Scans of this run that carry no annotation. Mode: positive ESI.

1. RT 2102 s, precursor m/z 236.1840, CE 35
peak_mz:
86.1072 87.1219
Abund:
1.00 0.61

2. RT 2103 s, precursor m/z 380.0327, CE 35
peak_mz:
311.9358
Abund:
1.00

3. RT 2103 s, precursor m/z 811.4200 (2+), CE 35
peak_mz:
666.4301 680.2512 680.9695 722.7796 736.7926 737.4964 788.4924 1164.5571 1165.4998 1222.6138
Abund:
0.10 0.54 0.17 0.14 1.00 0.42 0.31 0.12 0.19 0.08

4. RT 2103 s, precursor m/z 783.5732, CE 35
peak_mz:
493.1832 502.3444 520.2043 521.3268 545.4608 558.5859 599.4288 621.6086 765.0389 774.1087
Abund:
0.38 0.88 0.81 0.73 0.45 1.00 0.44 0.49 0.59 0.49

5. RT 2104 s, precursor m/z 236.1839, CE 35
peak_mz:
86.0664 87.0593
Abund:
1.00 0.60

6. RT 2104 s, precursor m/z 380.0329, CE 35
peak_mz:
311.9412
Abund:
1.00

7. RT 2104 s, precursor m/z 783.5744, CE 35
peak_mz:
497.5481 502.3109 503.4890 520.3708 521.3892 559.2910 603.2805 737.4332 765.5447 766.4386
Abund:
0.10 1.00 0.10 0.23 0.24 0.24 0.09 0.14 0.15 0.13

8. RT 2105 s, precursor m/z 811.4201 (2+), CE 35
peak_mz:
666.1921 680.2370 680.9867 722.7344 736.7646 737.4548 788.3134 789.0839 793.5784 1165.4796
Abund:
0.17 0.51 0.16 0.12 1.00 0.31 0.19 0.10 0.11 0.21

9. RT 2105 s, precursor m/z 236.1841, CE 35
peak_mz:
86.1112 87.1004
Abund:
1.00 0.61

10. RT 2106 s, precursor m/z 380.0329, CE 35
peak_mz:
311.9823
Abund:
1.00

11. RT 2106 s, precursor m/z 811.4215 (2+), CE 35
peak_mz:
666.3455 680.3702 722.9586 736.9174 788.5084 793.6208 1066.4921 1164.4929 1165.5183 1222.4971
Abund:
0.15 0.50 0.12 1.00 0.18 0.08 0.08 0.06 0.14 0.07

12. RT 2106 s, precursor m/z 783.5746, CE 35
peak_mz:
502.3977 503.3549 520.4784 521.3859 554.7636 559.2382 656.4737 701.3868 702.5983 765.4794
Abund:
0.23 1.00 0.34 0.73 0.68 0.19 0.13 0.15 0.21 0.12

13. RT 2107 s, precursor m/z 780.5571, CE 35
peak_mz:
471.4725 497.2630 500.2922 502.4370 518.2725 520.3651 553.5777 599.4067 680.5888 697.5630
Abund:
0.20 0.26 0.56 0.32 0.55 1.00 0.70 0.28 0.37 0.25

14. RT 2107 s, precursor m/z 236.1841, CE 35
peak_mz:
86.0658 87.1017
Abund:
1.00 0.60

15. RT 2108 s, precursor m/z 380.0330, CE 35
peak_mz:
311.9860
Abund:
1.00

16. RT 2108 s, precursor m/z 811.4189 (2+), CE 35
peak_mz:
666.2419 680.2253 680.9151 722.8287 736.7634 737.4730 788.5261 794.0085 1165.4290 1222.4702
Abund:
0.11 0.40 0.20 0.12 1.00 0.35 0.22 0.11 0.20 0.10

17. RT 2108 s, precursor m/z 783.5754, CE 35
peak_mz:
502.4288 503.3719 520.2776 521.4426 559.2177 600.4298 607.0010 650.2294 762.5864 765.1661
Abund:
0.54 1.00 0.80 0.35 0.22 0.14 0.16 0.13 0.18 0.13

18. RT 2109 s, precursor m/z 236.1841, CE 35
peak_mz:
86.1144 87.0896
Abund:
1.00 0.57

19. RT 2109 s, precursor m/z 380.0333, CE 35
peak_mz:
311.8962
Abund:
1.00

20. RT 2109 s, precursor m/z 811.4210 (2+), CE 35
peak_mz:
666.2499 680.2105 680.9691 722.7894 736.8106 737.5462 788.4885 793.5305 1164.5347 1165.5190
Abund:
0.15 0.45 0.14 0.14 1.00 0.25 0.22 0.09 0.10 0.17

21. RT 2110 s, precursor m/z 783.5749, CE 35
peak_mz:
500.3569 502.3356 503.3973 505.0568 520.5234 551.3587 559.6837 599.4108 648.2507 756.2708
Abund:
0.22 1.00 0.70 0.15 0.17 0.13 0.52 0.16 0.18 0.28

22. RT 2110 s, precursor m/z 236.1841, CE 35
peak_mz:
86.0756 87.0512
Abund:
1.00 0.57

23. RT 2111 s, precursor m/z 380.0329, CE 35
peak_mz:
311.9627
Abund:
1.00

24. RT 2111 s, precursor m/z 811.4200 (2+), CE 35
peak_mz:
666.2651 680.3575 722.9489 736.9794 788.3106 793.6669 1066.4424 1164.5032 1165.5083 1222.5385
Abund:
0.10 0.45 0.15 1.00 0.11 0.08 0.06 0.08 0.14 0.07

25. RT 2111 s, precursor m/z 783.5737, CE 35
peak_mz:
275.3099 502.4689 503.3671 520.2939 521.3622 558.9194 643.2145 753.4981 760.9343 765.2865
Abund:
0.27 1.00 0.48 0.58 0.35 0.47 0.19 0.23 0.34 0.21

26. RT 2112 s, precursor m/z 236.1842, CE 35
peak_mz:
86.1072 87.1033
Abund:
1.00 0.60

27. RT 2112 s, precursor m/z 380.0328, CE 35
peak_mz:
311.9814
Abund:
1.00

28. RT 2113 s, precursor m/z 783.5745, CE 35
peak_mz:
471.3798 501.4291 502.3105 503.4380 505.8120 520.3652 521.3821 713.2377 736.2583 765.5733
Abund:
0.22 0.38 0.89 0.73 0.39 0.64 1.00 0.20 0.24 0.18

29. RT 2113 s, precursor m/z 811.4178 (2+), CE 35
peak_mz:
666.3593 680.3758 722.9082 736.7735 737.3890 737.9913 788.2479 788.9607 793.5829 1165.5452
Abund:
0.17 0.77 0.20 1.00 0.28 0.08 0.13 0.09 0.13 0.21

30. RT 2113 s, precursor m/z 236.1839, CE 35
peak_mz:
86.1022 87.1835
Abund:
1.00 0.62

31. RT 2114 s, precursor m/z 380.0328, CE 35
peak_mz:
311.9777
Abund:
1.00

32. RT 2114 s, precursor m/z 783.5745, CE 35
peak_mz:
396.2772 436.8022 502.4623 503.5856 520.1389 521.4437 599.4030 642.7008 645.4344 652.2946
Abund:
0.18 0.20 1.00 0.70 0.49 0.41 0.15 0.22 0.20 0.15

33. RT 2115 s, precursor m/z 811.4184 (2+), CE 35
peak_mz:
666.5081 679.8806 680.5251 722.7819 728.0442 736.7948 737.4820 788.4996 1164.7257 1165.5774
Abund:
0.15 0.13 0.50 0.12 0.07 1.00 0.29 0.22 0.12 0.14

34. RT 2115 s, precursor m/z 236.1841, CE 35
peak_mz:
86.1009 87.1949
Abund:
1.00 0.56

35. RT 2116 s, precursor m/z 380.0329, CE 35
peak_mz:
311.9522
Abund:
1.00

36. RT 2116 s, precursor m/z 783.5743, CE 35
peak_mz:
443.2498 502.3489 503.3909 510.3488 520.4324 521.3204 553.4422 558.6169 570.7455 765.3436
Abund:
0.24 1.00 0.31 0.29 0.93 0.31 0.43 0.29 0.27 0.25

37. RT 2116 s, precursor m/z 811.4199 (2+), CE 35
peak_mz:
666.2729 679.8489 680.5059 722.9033 736.4291 737.0314 788.3395 1164.4618 1165.5126 1222.5437
Abund:
0.10 0.12 0.46 0.14 0.21 1.00 0.20 0.08 0.19 0.09

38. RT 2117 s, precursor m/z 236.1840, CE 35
peak_mz:
86.0915 87.0872
Abund:
1.00 0.54

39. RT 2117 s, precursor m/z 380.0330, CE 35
peak_mz:
311.9359
Abund:
1.00

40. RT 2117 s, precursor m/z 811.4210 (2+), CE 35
peak_mz:
666.2744 680.2106 680.9781 722.7806 736.9122 788.4783 793.9559 1164.5564 1165.5104 1222.5853
Abund:
0.10 0.36 0.12 0.09 1.00 0.17 0.06 0.07 0.14 0.06

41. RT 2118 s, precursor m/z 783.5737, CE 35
peak_mz:
317.2877 502.4014 503.3294 520.2988 521.1889 555.8602 653.0427 708.2985 723.1801 747.5514
Abund:
0.19 0.90 0.44 1.00 0.44 0.20 0.26 0.43 0.18 0.29

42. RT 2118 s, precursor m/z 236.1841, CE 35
peak_mz:
86.1344 87.1071
Abund:
1.00 0.52

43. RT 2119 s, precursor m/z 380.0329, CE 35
peak_mz:
311.9699
Abund:
1.00

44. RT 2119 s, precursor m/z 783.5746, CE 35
peak_mz:
502.4610 503.4312 505.1671 520.5175 521.6100 600.6372 693.0546 695.5005 708.8713 739.0508
Abund:
0.21 1.00 0.10 0.64 0.31 0.26 0.12 0.13 0.98 0.12

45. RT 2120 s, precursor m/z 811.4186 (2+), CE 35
peak_mz:
666.4487 680.2278 680.9705 722.7570 736.7500 737.5168 788.5975 794.0526 1066.4753 1165.5238
Abund:
0.17 0.52 0.18 0.14 1.00 0.36 0.23 0.09 0.09 0.21

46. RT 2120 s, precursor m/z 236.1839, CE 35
peak_mz:
86.0744 87.0639
Abund:
1.00 0.50

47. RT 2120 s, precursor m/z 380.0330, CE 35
peak_mz:
311.9398
Abund:
1.00

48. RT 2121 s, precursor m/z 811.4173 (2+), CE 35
peak_mz:
666.3465 680.2455 680.9678 722.8099 736.7902 737.4769 788.4918 793.6043 1066.4547 1165.5448
Abund:
0.15 0.49 0.16 0.15 1.00 0.29 0.21 0.13 0.08 0.17

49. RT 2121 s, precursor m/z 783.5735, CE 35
peak_mz:
502.3416 503.2918 510.2977 520.1962 521.4787 541.5435 598.4890 600.6476 620.3251 679.4597
Abund:
1.00 0.46 0.16 0.27 0.20 0.12 0.11 0.31 0.12 0.18

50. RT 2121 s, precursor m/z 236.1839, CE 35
peak_mz:
86.0892 87.0964
Abund:
1.00 0.54

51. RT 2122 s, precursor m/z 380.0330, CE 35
peak_mz:
311.9875
Abund:
1.00

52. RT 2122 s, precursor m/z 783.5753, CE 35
peak_mz:
453.4921 502.3080 503.3707 509.3184 520.4821 521.3278 522.2939 554.0102 600.4340 765.2495
Abund:
0.34 0.95 0.63 0.32 1.00 0.92 0.13 0.47 0.54 0.50

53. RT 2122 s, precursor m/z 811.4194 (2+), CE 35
peak_mz:
666.2595 680.2630 681.0076 722.9826 736.9326 788.4695 793.6544 1164.6096 1165.5717 1222.5667
Abund:
0.10 0.39 0.15 0.14 1.00 0.19 0.11 0.08 0.14 0.07

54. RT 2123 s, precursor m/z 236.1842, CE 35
peak_mz:
86.1006 87.0918
Abund:
1.00 0.60

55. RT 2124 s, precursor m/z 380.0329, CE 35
peak_mz:
311.9572
Abund:
1.00

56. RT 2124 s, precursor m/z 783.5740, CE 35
peak_mz:
498.4218 503.4578 520.3160 521.3610 600.5207 607.2305 693.2219 695.3539 708.4144 744.4955
Abund:
0.25 0.96 0.52 1.00 0.30 0.57 0.28 0.27 0.25 0.27

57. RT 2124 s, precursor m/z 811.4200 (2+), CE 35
peak_mz:
666.1964 680.2193 680.9600 722.8083 736.7429 737.4821 788.2432 793.7375 1164.4795 1165.5085
Abund:
0.14 0.47 0.15 0.13 1.00 0.28 0.17 0.08 0.11 0.17

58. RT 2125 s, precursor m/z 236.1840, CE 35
peak_mz:
86.0746 87.0592
Abund:
1.00 0.58

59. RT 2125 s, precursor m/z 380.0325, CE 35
peak_mz:
311.9451
Abund:
1.00

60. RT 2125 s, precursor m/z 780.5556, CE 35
peak_mz:
455.2795 500.2853 518.4677 520.2194 651.1412 677.8524 680.7424 694.4362 724.6309 762.1120
Abund:
0.31 1.00 0.91 0.58 0.16 0.18 0.17 0.13 0.15 0.38

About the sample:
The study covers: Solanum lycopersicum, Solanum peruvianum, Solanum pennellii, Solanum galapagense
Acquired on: LTQ-FT (Thermo Fisher Scientific)
This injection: cultivar: LA1777; tissue: fruit; organism: Solanum habrochaites
Data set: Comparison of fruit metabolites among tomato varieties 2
